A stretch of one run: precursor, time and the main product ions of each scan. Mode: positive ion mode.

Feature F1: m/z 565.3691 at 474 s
m/z: 317.172, 319.224, 321.237, 375.252, 393.222, 547.363, 562.344, 563.354, 565.368
RelativeIntensity: 7, 8, 4, 8, 6, 12, 21, 100, 93

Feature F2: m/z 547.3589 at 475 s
m/z: 125.096, 227.129, 245.138, 329.206, 335.219, 337.230, 431.274, 447.270, 487.301, 499.380, 544.333, 545.349, 547.359
RelativeIntensity: 4, 4, 4, 4, 4, 2, 3, 3, 2, 3, 4, 58, 100

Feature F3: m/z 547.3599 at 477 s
m/z: 97.100, 123.043, 125.096, 227.127, 233.113, 245.141, 249.108, 249.145, 329.214, 335.218, 337.238, 343.222, 363.216, 429.262, 431.271, 544.336, 545.348, 547.360
RelativeIntensity: 2, 2, 3, 3, 2, 2, 2, 2, 3, 3, 3, 2, 2, 3, 2, 2, 38, 100

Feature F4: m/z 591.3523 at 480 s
m/z: 149.095, 227.124, 249.110, 263.158, 291.157, 377.230, 393.221, 431.242, 431.279, 447.234, 449.255, 553.349, 588.322, 588.388, 589.374, 589.427, 591.357
RelativeIntensity: 4, 6, 14, 5, 5, 6, 5, 10, 5, 8, 4, 4, 5, 8, 59, 100, 64

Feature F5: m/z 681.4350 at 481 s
m/z: 125.101, 151.109, 171.101, 193.124, 211.095, 227.129, 245.147, 261.221, 275.203, 343.219, 369.223, 491.296, 493.324, 663.425, 677.474, 678.482, 679.428, 681.434
RelativeIntensity: 2, 2, 3, 1, 2, 4, 1, 1, 2, 1, 2, 2, 2, 2, 4, 24, 18, 100

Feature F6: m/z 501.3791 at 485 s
m/z: 93.072, 97.066, 107.083, 109.102, 133.101, 135.080, 157.085, 207.100, 217.193, 233.115, 235.135, 293.207, 345.165, 441.336, 498.283, 498.360, 499.375, 501.377
RelativeIntensity: 2, 1, 1, 2, 2, 1, 1, 1, 1, 4, 2, 1, 1, 2, 1, 2, 26, 100

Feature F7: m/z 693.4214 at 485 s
m/z: 171.100, 193.123, 227.130, 245.143, 275.201, 279.196, 291.194, 369.222, 437.219, 461.302, 505.323, 506.321, 507.315, 675.438, 690.418, 690.461, 691.430, 693.420
RelativeIntensity: 7, 9, 11, 7, 4, 10, 7, 4, 9, 4, 10, 5, 4, 4, 14, 9, 55, 100

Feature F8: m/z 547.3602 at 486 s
m/z: 227.129, 545.345, 545.402, 547.361
RelativeIntensity: 6, 35, 100, 81

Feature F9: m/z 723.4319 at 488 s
m/z: 107.086, 125.095, 153.091, 171.099, 189.113, 193.121, 227.128, 245.137, 263.200, 291.195, 292.198, 397.221, 415.236, 535.328, 536.330, 720.442, 721.453, 721.502
RelativeIntensity: 5, 9, 9, 11, 9, 19, 24, 6, 5, 41, 13, 8, 7, 9, 9, 19, 60, 100

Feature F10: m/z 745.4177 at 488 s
m/z: 171.099, 189.114, 227.125, 249.108, 279.190, 291.195, 331.188, 371.246, 375.210, 385.208, 437.214, 438.211, 533.345, 557.306, 742.415, 742.468, 743.433, 745.414
RelativeIntensity: 4, 4, 10, 3, 4, 3, 14, 4, 4, 4, 8, 4, 4, 14, 4, 5, 21, 100

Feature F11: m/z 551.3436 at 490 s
m/z: 109.100, 121.101, 163.111, 249.112, 391.247, 548.365, 549.373, 551.340
RelativeIntensity: 4, 4, 4, 4, 4, 55, 87, 100

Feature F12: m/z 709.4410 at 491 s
m/z: 179.105, 189.118, 211.095, 227.130, 245.143, 339.177, 437.218, 451.227, 519.329, 521.309, 521.350, 522.350, 705.450, 706.418, 706.462, 707.431, 707.486, 709.440
RelativeIntensity: 5, 6, 7, 17, 5, 5, 6, 5, 5, 11, 7, 6, 7, 19, 19, 77, 57, 100

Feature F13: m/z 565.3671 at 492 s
m/z: 97.104, 133.099, 135.117, 157.098, 163.113, 193.122, 249.152, 265.139, 282.281, 321.240, 335.180, 363.214, 505.330, 549.357, 562.301, 562.350, 563.358, 565.369
RelativeIntensity: 4, 4, 8, 5, 5, 6, 6, 6, 6, 5, 4, 5, 5, 5, 4, 11, 100, 81

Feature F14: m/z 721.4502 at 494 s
m/z: 125.095, 153.095, 155.111, 171.099, 227.129, 291.203, 319.184, 351.181, 351.211, 393.227, 439.233, 533.344, 547.355, 580.357, 718.424, 718.463, 719.438, 721.449
RelativeIntensity: 4, 4, 4, 5, 8, 3, 3, 4, 5, 5, 4, 10, 8, 4, 19, 16, 82, 100

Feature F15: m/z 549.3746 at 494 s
m/z: 249.109, 375.171, 509.280, 510.284, 546.346, 546.409, 547.359, 549.375
RelativeIntensity: 4, 4, 16, 5, 13, 15, 86, 100

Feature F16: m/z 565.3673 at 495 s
m/z: 93.071, 109.101, 123.041, 140.069, 191.103, 193.120, 209.071, 209.118, 211.097, 223.096, 227.128, 267.118, 282.278, 295.149, 321.237, 562.375, 563.354, 565.368
RelativeIntensity: 5, 6, 5, 5, 5, 8, 5, 7, 5, 4, 8, 5, 7, 5, 9, 15, 82, 100

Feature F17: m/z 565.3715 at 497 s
m/z: 153.090, 163.074, 163.111, 181.085, 223.095, 227.126, 265.138, 282.276, 310.311, 321.240, 322.242, 407.290, 412.238, 423.230, 562.383, 563.352, 563.389, 565.368
RelativeIntensity: 5, 5, 5, 4, 4, 4, 5, 4, 7, 9, 5, 4, 5, 6, 7, 74, 46, 100

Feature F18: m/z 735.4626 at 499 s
m/z: 125.096, 171.102, 209.078, 209.116, 211.094, 227.126, 249.110, 277.172, 367.210, 437.209, 507.295, 547.360, 717.448, 718.453, 731.486, 732.465, 733.448, 735.464
RelativeIntensity: 6, 3, 3, 3, 4, 6, 3, 3, 3, 4, 3, 13, 6, 4, 4, 17, 49, 100

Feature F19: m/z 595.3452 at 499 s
m/z: 121.101, 123.116, 125.095, 131.089, 139.110, 163.075, 163.114, 195.141, 199.147, 393.223, 407.237, 451.223, 575.388, 592.391, 592.872, 593.368, 593.398, 595.348
RelativeIntensity: 7, 7, 20, 9, 6, 7, 8, 8, 9, 11, 27, 12, 6, 23, 7, 81, 90, 100

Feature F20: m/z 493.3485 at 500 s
m/z: 121.101, 123.041, 123.118, 151.075, 161.130, 163.074, 165.127, 193.086, 195.099, 204.110, 207.136, 211.134, 237.120, 249.147, 261.141, 490.324, 491.332, 493.346
RelativeIntensity: 5, 6, 6, 4, 5, 8, 6, 5, 5, 6, 6, 7, 5, 11, 5, 15, 100, 60

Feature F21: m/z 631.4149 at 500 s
m/z: 125.097, 159.115, 261.109, 317.172, 318.178, 333.166, 335.182, 409.125, 425.342, 441.339, 443.355, 444.360, 507.200, 628.387, 628.425, 629.241, 629.405, 631.415
RelativeIntensity: 9, 6, 22, 50, 18, 16, 12, 13, 10, 9, 15, 7, 12, 10, 9, 39, 59, 100

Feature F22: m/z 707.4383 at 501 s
m/z: 125.096, 147.118, 171.104, 189.111, 193.119, 209.079, 227.128, 277.215, 293.209, 415.230, 437.215, 519.348, 547.323, 547.358, 563.298, 704.443, 705.421, 707.439
RelativeIntensity: 5, 5, 5, 5, 6, 7, 12, 9, 9, 7, 5, 7, 6, 5, 8, 26, 100, 96

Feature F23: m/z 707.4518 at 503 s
m/z: 121.103, 125.099, 135.083, 193.126, 209.077, 211.098, 227.128, 393.225, 409.220, 437.216, 519.332, 521.357, 545.330, 547.361, 691.452, 704.406, 704.447, 705.455
RelativeIntensity: 7, 7, 6, 7, 6, 7, 26, 7, 13, 8, 9, 13, 6, 8, 7, 17, 28, 100

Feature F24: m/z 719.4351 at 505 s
m/z: 171.101, 194.124, 227.131, 245.140, 319.225, 321.242, 333.176, 401.226, 417.238, 477.254, 531.324, 536.301, 577.335, 705.457, 716.445, 716.476, 717.443, 719.438
RelativeIntensity: 7, 4, 6, 5, 5, 4, 4, 6, 5, 4, 10, 4, 4, 4, 14, 19, 44, 100

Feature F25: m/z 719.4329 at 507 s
m/z: 135.119, 155.105, 171.104, 193.125, 211.096, 227.124, 309.201, 401.229, 423.206, 505.318, 513.346, 529.345, 531.326, 533.337, 545.353, 716.477, 717.447, 719.439
RelativeIntensity: 4, 4, 6, 5, 6, 7, 6, 4, 6, 5, 4, 6, 7, 7, 4, 16, 54, 100

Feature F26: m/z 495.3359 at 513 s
m/z: 82.075, 123.116, 135.079, 137.098, 147.116, 175.115, 177.087, 211.094, 285.243, 297.125, 441.209, 447.308, 448.315, 492.336, 493.348, 495.335
RelativeIntensity: 5, 6, 5, 4, 4, 4, 4, 7, 7, 5, 5, 8, 4, 14, 100, 77

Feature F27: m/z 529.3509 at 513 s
m/z: 121.100, 135.118, 147.116, 187.148, 189.164, 191.179, 201.165, 203.180, 215.179, 231.097, 233.115, 261.144, 319.224, 320.228, 321.237, 451.352, 527.336, 529.352
RelativeIntensity: 5, 5, 11, 7, 9, 5, 10, 9, 5, 5, 39, 6, 75, 14, 7, 7, 36, 100

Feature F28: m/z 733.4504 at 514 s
m/z: 139.072, 149.097, 163.035, 163.073, 167.073, 191.103, 193.116, 211.097, 319.190, 319.225, 437.224, 439.222, 545.346, 546.348, 549.378, 730.465, 731.456, 733.450
RelativeIntensity: 3, 3, 3, 3, 3, 3, 3, 4, 4, 7, 4, 3, 13, 8, 3, 11, 38, 100

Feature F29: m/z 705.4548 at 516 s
m/z: 125.097, 153.088, 167.108, 227.126, 319.224, 333.205, 401.234, 409.220, 419.242, 517.353, 545.337, 547.357, 581.329, 587.396, 661.402, 702.455, 703.443, 705.455
RelativeIntensity: 6, 4, 4, 10, 4, 4, 4, 4, 4, 7, 7, 5, 7, 5, 4, 14, 59, 100

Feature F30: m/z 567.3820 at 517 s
m/z: 81.069, 123.116, 135.083, 183.101, 245.143, 281.297, 282.280, 310.310, 311.296, 327.333, 368.351, 369.357, 505.327, 507.344, 564.360, 564.399, 565.369, 567.381
RelativeIntensity: 5, 6, 4, 5, 3, 3, 9, 10, 8, 4, 21, 4, 4, 6, 8, 10, 33, 100

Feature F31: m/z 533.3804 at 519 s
m/z: 149.130, 233.115, 234.119, 235.129, 319.223, 320.228, 321.244, 323.255, 530.351, 531.364, 533.377
RelativeIntensity: 4, 100, 15, 9, 12, 14, 5, 26, 19, 86, 65

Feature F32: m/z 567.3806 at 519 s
m/z: 95.048, 159.079, 215.126, 227.125, 281.293, 282.278, 283.282, 299.303, 309.328, 310.309, 311.292, 368.349, 505.336, 507.343, 564.384, 565.373, 565.608, 567.382
RelativeIntensity: 5, 5, 16, 5, 5, 22, 6, 6, 7, 17, 22, 12, 5, 8, 16, 37, 7, 100

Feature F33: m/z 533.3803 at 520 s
m/z: 95.085, 149.096, 181.093, 211.091, 233.114, 234.117, 235.096, 235.132, 249.152, 261.149, 319.224, 320.231, 323.255, 324.256, 530.351, 531.364, 533.373
RelativeIntensity: 5, 6, 4, 4, 100, 16, 6, 12, 4, 5, 7, 7, 23, 4, 24, 93, 67

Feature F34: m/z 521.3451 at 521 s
m/z: 109.101, 147.115, 149.058, 163.074, 163.149, 209.078, 211.094, 227.127, 267.123, 311.258, 321.240, 447.323, 475.336, 481.326, 483.339, 518.360, 519.359, 521.344
RelativeIntensity: 11, 5, 6, 6, 6, 8, 19, 5, 5, 11, 6, 5, 8, 5, 11, 13, 84, 100

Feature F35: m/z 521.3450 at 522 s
m/z: 123.044, 163.072, 164.085, 203.176, 209.080, 211.094, 235.128, 249.141, 281.137, 311.257, 321.235, 447.327, 483.345, 518.322, 518.361, 519.264, 519.364, 521.346
RelativeIntensity: 4, 6, 4, 4, 7, 11, 3, 6, 3, 3, 7, 4, 7, 5, 11, 6, 59, 100

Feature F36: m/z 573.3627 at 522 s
m/z: 109.101, 125.098, 193.122, 199.149, 227.132, 249.108, 261.142, 263.159, 277.144, 311.301, 321.238, 335.219, 363.248, 377.214, 415.243, 529.355, 571.369, 573.359
RelativeIntensity: 5, 6, 7, 5, 6, 4, 6, 5, 6, 5, 6, 9, 7, 8, 5, 4, 18, 100

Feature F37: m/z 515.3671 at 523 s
m/z: 85.067, 111.080, 139.074, 161.135, 167.069, 179.069, 197.079, 201.145, 227.128, 279.160, 313.273, 321.236, 397.273, 415.280, 457.320, 512.341, 513.354, 515.370
RelativeIntensity: 5, 3, 4, 4, 4, 3, 4, 4, 6, 3, 9, 5, 6, 4, 3, 6, 41, 100

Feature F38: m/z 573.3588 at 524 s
m/z: 95.087, 123.042, 133.103, 167.108, 171.102, 189.113, 227.128, 261.144, 275.159, 291.188, 311.297, 333.203, 335.217, 363.249, 415.285, 570.412, 571.361, 573.363
RelativeIntensity: 6, 9, 9, 8, 9, 5, 5, 10, 10, 7, 6, 10, 13, 5, 5, 7, 26, 100

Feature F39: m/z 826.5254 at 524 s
m/z: 121.066, 207.097, 227.127, 239.125, 247.135, 349.165, 415.236, 429.258, 522.351, 777.480, 823.512, 823.557, 824.537, 826.524
RelativeIntensity: 6, 5, 16, 6, 7, 6, 6, 5, 5, 5, 30, 33, 19, 100

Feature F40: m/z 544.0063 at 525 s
m/z: 93.071, 121.102, 125.095, 133.098, 166.095, 177.090, 227.183, 233.116, 247.131, 251.125, 261.180, 313.275, 483.336, 541.305, 541.357, 541.413, 542.360, 544.002
RelativeIntensity: 9, 16, 10, 12, 12, 10, 11, 16, 9, 11, 9, 8, 10, 12, 16, 14, 14, 100

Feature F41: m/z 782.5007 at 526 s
m/z: 97.102, 133.085, 149.097, 167.109, 213.177, 255.118, 275.201, 293.179, 317.132, 351.223, 355.268, 356.232, 779.401, 779.495, 780.442, 780.484, 780.532, 782.500
RelativeIntensity: 3, 2, 3, 2, 2, 2, 3, 2, 2, 3, 3, 2, 2, 10, 2, 4, 7, 100

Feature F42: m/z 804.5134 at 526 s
m/z: 135.116, 166.087, 184.077, 197.117, 227.122, 313.273, 319.188, 409.255, 485.278, 533.319, 549.371, 631.418, 633.441, 690.458, 801.477, 801.539, 802.508, 804.512
RelativeIntensity: 4, 4, 4, 4, 4, 4, 4, 4, 4, 3, 4, 4, 4, 3, 21, 21, 19, 100

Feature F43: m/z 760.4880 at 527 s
m/z: 89.061, 109.101, 133.085, 144.078, 183.100, 447.277, 492.303, 519.362, 701.448, 741.512, 757.474, 758.444, 758.515, 760.489
RelativeIntensity: 2, 1, 2, 2, 2, 2, 1, 1, 1, 1, 12, 4, 4, 100

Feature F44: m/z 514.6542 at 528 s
m/z: 81.071, 107.084, 109.102, 123.117, 125.059, 135.117, 155.107, 193.119, 215.102, 256.264, 321.248, 347.221, 457.326, 495.351, 512.333, 512.502, 514.655
RelativeIntensity: 27, 25, 29, 29, 23, 41, 34, 23, 30, 32, 27, 34, 25, 26, 25, 24, 100

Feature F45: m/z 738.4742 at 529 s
m/z: 97.102, 133.084, 162.024, 165.093, 179.044, 227.121, 245.138, 308.093, 365.185, 375.215, 547.363, 549.375, 573.370, 581.332, 691.452, 735.471, 736.466, 738.474
RelativeIntensity: 1, 1, 1, 2, 1, 2, 1, 2, 1, 1, 1, 2, 1, 2, 2, 14, 8, 100

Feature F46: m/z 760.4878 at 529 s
m/z: 165.090, 167.106, 171.099, 177.114, 189.114, 203.144, 221.116, 223.128, 227.129, 473.266, 503.331, 535.329, 629.329, 701.468, 703.443, 757.481, 758.499, 760.486
RelativeIntensity: 3, 3, 4, 3, 3, 3, 3, 4, 4, 3, 4, 3, 3, 3, 3, 15, 9, 100

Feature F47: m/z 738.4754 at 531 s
m/z: 121.102, 125.094, 144.077, 147.116, 191.105, 211.092, 253.140, 425.253, 437.211, 547.363, 549.338, 672.432, 672.935, 717.446, 734.457, 735.470, 736.475, 738.474
RelativeIntensity: 3, 3, 3, 3, 3, 4, 4, 5, 5, 6, 3, 7, 7, 4, 3, 48, 19, 100

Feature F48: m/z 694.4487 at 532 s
m/z: 95.086, 109.100, 121.102, 147.115, 171.105, 177.113, 193.121, 221.117, 227.118, 267.121, 401.228, 437.253, 537.379, 647.414, 649.378, 691.450, 692.488, 694.447
RelativeIntensity: 2, 1, 1, 1, 1, 1, 2, 1, 1, 1, 2, 2, 1, 1, 1, 16, 8, 100

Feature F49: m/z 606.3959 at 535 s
m/z: 89.063, 109.101, 119.087, 133.087, 249.145, 263.155, 283.264, 305.170, 307.187, 317.178, 321.201, 323.265, 333.199, 581.351, 603.432, 604.345, 604.440, 606.395
RelativeIntensity: 1, 1, 1, 1, 1, 1, 1, 1, 1, 1, 1, 1, 1, 1, 11, 1, 4, 100

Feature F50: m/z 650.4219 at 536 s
m/z: 81.070, 97.071, 107.086, 140.069, 171.098, 193.121, 249.150, 305.173, 349.194, 505.305, 532.372, 535.375, 584.378, 606.393, 647.460, 648.422, 648.464, 650.422
RelativeIntensity: 2, 2, 2, 2, 2, 2, 2, 1, 2, 2, 2, 2, 1, 2, 28, 10, 11, 100

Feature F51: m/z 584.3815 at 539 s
m/z: 109.101, 164.116, 181.080, 209.114, 223.089, 227.131, 237.109, 251.135, 261.143, 283.263, 293.179, 317.171, 399.326, 541.279, 581.407, 582.349, 582.392, 584.381
RelativeIntensity: 1, 1, 2, 1, 2, 1, 2, 1, 5, 2, 1, 3, 2, 1, 5, 1, 2, 100

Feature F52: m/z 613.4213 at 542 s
m/z: 109.100, 173.097, 269.189, 283.266, 315.156, 317.172, 318.174, 319.183, 319.224, 409.342, 410.351, 425.349, 427.357, 428.360, 610.430, 611.410, 613.425
RelativeIntensity: 4, 4, 4, 3, 8, 62, 15, 5, 5, 6, 3, 3, 33, 15, 3, 16, 100

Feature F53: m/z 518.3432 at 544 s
m/z: 107.086, 109.102, 171.100, 193.083, 209.079, 211.093, 227.128, 245.138, 257.243, 313.274, 321.237, 333.231, 399.285, 483.371, 515.371, 516.374, 518.344
RelativeIntensity: 4, 4, 3, 3, 20, 21, 4, 3, 3, 27, 3, 3, 4, 4, 26, 11, 100

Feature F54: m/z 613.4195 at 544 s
m/z: 135.117, 137.097, 283.263, 317.172, 318.176, 319.223, 425.344, 427.356, 428.360, 545.346, 610.429, 611.403, 613.420
RelativeIntensity: 5, 5, 5, 100, 20, 9, 5, 18, 6, 5, 5, 12, 74

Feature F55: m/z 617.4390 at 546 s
m/z: 317.172, 318.176, 319.189, 331.956, 351.957, 393.971, 413.978, 415.974, 427.359, 455.984, 457.985, 475.995, 477.987, 540.005, 558.016, 614.415, 615.424, 617.436
RelativeIntensity: 100, 25, 6, 8, 6, 15, 7, 8, 10, 12, 4, 16, 27, 71, 26, 13, 19, 54

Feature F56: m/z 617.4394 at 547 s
m/z: 289.939, 317.172, 318.176, 319.186, 331.953, 393.970, 413.977, 415.970, 427.356, 428.365, 455.984, 475.995, 477.990, 540.005, 558.017, 614.417, 615.421, 617.436
RelativeIntensity: 5, 100, 27, 7, 6, 12, 8, 5, 17, 4, 10, 12, 20, 57, 15, 8, 20, 52

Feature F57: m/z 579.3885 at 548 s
m/z: 113.099, 153.088, 195.100, 233.075, 249.142, 267.121, 289.102, 323.146, 521.347, 523.357, 545.341, 546.345, 575.384, 576.394, 577.297, 577.404, 579.388
RelativeIntensity: 4, 3, 4, 9, 4, 5, 7, 4, 7, 14, 79, 20, 4, 17, 4, 77, 100

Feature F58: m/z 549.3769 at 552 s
m/z: 95.087, 97.101, 163.070, 195.100, 209.080, 211.095, 233.114, 235.129, 249.147, 267.114, 298.348, 299.347, 491.299, 546.342, 546.378, 547.223, 547.360, 549.376
RelativeIntensity: 3, 2, 2, 2, 2, 5, 3, 2, 3, 2, 9, 2, 2, 3, 2, 2, 39, 100

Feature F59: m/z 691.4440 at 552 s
m/z: 189.162, 211.092, 227.131, 228.131, 279.155, 305.138, 305.170, 347.184, 381.351, 391.242, 437.212, 501.352, 503.333, 505.349, 671.448, 688.459, 689.462, 691.442
RelativeIntensity: 4, 9, 4, 4, 4, 5, 4, 4, 5, 6, 6, 5, 11, 4, 4, 18, 66, 100

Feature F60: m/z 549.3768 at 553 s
m/z: 109.102, 149.093, 163.072, 209.079, 211.093, 233.116, 263.160, 267.119, 298.347, 339.288, 503.374, 531.362, 546.350, 546.391, 547.279, 547.360, 549.374
RelativeIntensity: 1, 1, 2, 2, 2, 1, 2, 1, 6, 2, 1, 1, 1, 2, 1, 25, 100

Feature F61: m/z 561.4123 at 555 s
m/z: 137.098, 233.113, 235.129, 261.147, 263.162, 264.166, 281.293, 282.277, 299.298, 309.326, 310.313, 311.315, 321.239, 327.341, 349.272, 350.271, 559.397, 561.412
RelativeIntensity: 6, 47, 6, 17, 100, 21, 6, 30, 6, 7, 35, 8, 19, 6, 21, 8, 63, 90

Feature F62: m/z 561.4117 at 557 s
m/z: 233.115, 234.118, 235.126, 261.146, 263.162, 264.167, 281.295, 282.280, 299.306, 309.324, 310.310, 311.310, 321.241, 349.270, 350.275, 351.286, 559.397, 561.409
RelativeIntensity: 34, 9, 9, 13, 100, 20, 9, 39, 5, 8, 49, 5, 12, 27, 5, 9, 50, 59

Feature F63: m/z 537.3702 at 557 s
m/z: 109.103, 119.088, 121.103, 147.118, 175.110, 207.094, 209.075, 225.112, 281.137, 282.281, 295.151, 307.185, 475.332, 478.361, 534.377, 535.363, 535.396, 537.376
RelativeIntensity: 4, 3, 4, 6, 3, 5, 4, 7, 9, 6, 4, 7, 3, 3, 17, 21, 24, 100

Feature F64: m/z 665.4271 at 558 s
m/z: 171.103, 195.101, 211.096, 213.114, 223.097, 227.125, 306.180, 311.294, 312.299, 347.218, 363.209, 477.333, 481.356, 491.333, 505.354, 662.467, 663.450, 665.427
RelativeIntensity: 4, 3, 8, 5, 3, 3, 4, 21, 4, 4, 4, 4, 5, 5, 4, 20, 41, 100

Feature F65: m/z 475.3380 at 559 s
m/z: 137.132, 223.132, 473.346, 473.396, 475.335
RelativeIntensity: 4, 14, 10, 8, 100

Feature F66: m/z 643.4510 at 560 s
m/z: 111.080, 171.099, 189.117, 199.096, 213.111, 227.126, 317.173, 318.178, 345.208, 347.227, 369.191, 387.202, 437.342, 453.363, 483.359, 640.453, 641.435, 643.452
RelativeIntensity: 9, 9, 8, 11, 16, 30, 100, 15, 13, 8, 9, 10, 9, 10, 15, 28, 56, 96

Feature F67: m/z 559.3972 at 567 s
m/z: 227.127, 233.114, 249.110, 250.110, 261.146, 263.162, 264.161, 305.135, 313.269, 319.223, 320.230, 321.239, 349.272, 350.277, 445.292, 505.356, 557.381, 559.399
RelativeIntensity: 7, 23, 57, 13, 8, 100, 9, 20, 7, 46, 15, 7, 17, 9, 11, 6, 19, 87

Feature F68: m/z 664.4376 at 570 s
m/z: 179.071, 184.888, 267.117, 311.293, 347.220, 353.228, 363.219, 387.244, 388.213, 393.224, 405.260, 409.257, 507.368, 547.382, 549.348, 661.462, 662.468, 664.438
RelativeIntensity: 2, 2, 2, 9, 2, 2, 3, 2, 2, 3, 2, 4, 2, 2, 2, 34, 16, 100

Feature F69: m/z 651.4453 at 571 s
m/z: 83.086, 125.097, 139.074, 147.118, 155.105, 211.094, 337.161, 395.208, 396.208, 463.356, 465.337, 466.337, 477.352, 491.334, 620.922, 648.456, 649.435, 651.443
RelativeIntensity: 3, 4, 3, 3, 3, 5, 3, 10, 3, 4, 2, 3, 5, 5, 4, 10, 44, 100

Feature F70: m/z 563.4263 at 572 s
m/z: 249.112, 251.125, 263.162, 264.166, 281.295, 282.279, 283.280, 299.308, 307.194, 309.328, 310.312, 311.315, 323.259, 327.337, 560.397, 561.381, 563.426
RelativeIntensity: 4, 5, 100, 15, 12, 52, 9, 10, 5, 12, 61, 15, 10, 13, 10, 53, 53

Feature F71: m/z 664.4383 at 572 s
m/z: 181.084, 193.127, 195.100, 225.115, 263.164, 295.147, 311.295, 312.294, 347.217, 363.209, 481.351, 548.361, 551.323, 587.466, 607.410, 661.464, 662.464, 664.438
RelativeIntensity: 4, 4, 5, 4, 4, 5, 20, 5, 4, 4, 5, 5, 4, 4, 4, 64, 31, 100

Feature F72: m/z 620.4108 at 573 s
m/z: 269.935, 289.943, 331.953, 351.959, 393.969, 413.978, 415.973, 455.986, 457.984, 475.991, 477.989, 478.987, 540.006, 541.010, 558.017, 617.432, 618.443, 620.410
RelativeIntensity: 4, 9, 10, 7, 21, 12, 12, 17, 5, 24, 40, 5, 100, 14, 31, 13, 5, 65

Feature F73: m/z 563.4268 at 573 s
m/z: 263.126, 263.161, 264.166, 281.297, 282.279, 283.281, 299.305, 309.326, 310.311, 311.317, 323.255, 327.335, 560.398, 561.406, 563.426
RelativeIntensity: 6, 100, 21, 11, 70, 9, 21, 13, 64, 11, 9, 17, 9, 36, 52

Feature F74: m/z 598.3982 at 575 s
m/z: 123.042, 171.108, 251.124, 261.142, 275.169, 299.165, 319.227, 395.366, 401.229, 409.343, 427.352, 455.364, 533.373, 595.406, 596.399, 596.437, 596.595, 598.396
RelativeIntensity: 3, 2, 1, 1, 2, 2, 1, 2, 2, 2, 2, 1, 2, 5, 1, 1, 1, 100

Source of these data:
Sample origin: Homo sapiens
MS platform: maXis
Preparation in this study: C18 reversed-phase UPLC coupled to Bruker Daltonics maXis Impact QTOF mass spectrometer.
Study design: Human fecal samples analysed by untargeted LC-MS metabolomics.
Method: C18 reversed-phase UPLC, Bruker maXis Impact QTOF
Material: feces
Data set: ONR - Human- QTOF
